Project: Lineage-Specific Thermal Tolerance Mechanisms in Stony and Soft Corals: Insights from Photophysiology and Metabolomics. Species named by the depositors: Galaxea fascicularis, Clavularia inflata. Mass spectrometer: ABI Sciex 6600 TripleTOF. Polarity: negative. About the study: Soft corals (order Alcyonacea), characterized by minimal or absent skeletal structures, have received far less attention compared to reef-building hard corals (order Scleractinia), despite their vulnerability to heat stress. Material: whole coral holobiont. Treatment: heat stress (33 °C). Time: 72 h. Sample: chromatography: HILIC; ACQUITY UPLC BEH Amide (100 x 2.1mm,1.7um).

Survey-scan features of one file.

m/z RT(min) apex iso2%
164.021 4.57 1.1e6 -
282.006 4.57 9.6e5 -
379.004 4.57 7.8e5 -
144.067 4.57 5.7e5 -
305.018 4.57 5.2e5 -
139.026 4.58 8.0e6 -
290.034 4.58 1.3e6 -
301.027 4.58 1.1e6 -
485.049 4.58 8.4e5 -
532.982 4.58 6.0e5 -
111.031 4.58 5.9e5 -
343.037 4.59 7.6e6 27
374.992 4.59 5.6e6 -
204.026 4.59 9.1e5 -
203.983 4.59 7.4e5 -
687.461 4.59 5.5e5 -
518.007 4.59 5.0e5 -
174.993 4.60 3.2e6 -
220.996 4.60 2.2e6 -
299.006 4.60 9.9e5 -
328.019 4.60 5.1e5 -
99.020 4.61 1.0e7 -
75.009 4.61 6.2e6 -
162.839 4.61 4.5e6 -
185.010 4.61 2.7e6 -
201.802 4.61 1.7e6 -
164.836 4.61 1.3e6 -
157.036 4.61 1.0e6 -
222.135 4.61 8.0e5 -
175.061 4.62 4.0e6 -
160.842 4.62 3.8e6 -
82.030 4.62 2.8e6 -
256.059 4.62 1.8e6 -
199.988 4.62 1.3e6 -
159.015 4.62 6.5e5 -
141.017 4.63 5.6e6 -
120.031 4.63 7.4e5 -
283.130 4.64 1.2e6 -
188.005 4.64 9.2e5 -
375.996 4.64 6.1e5 -
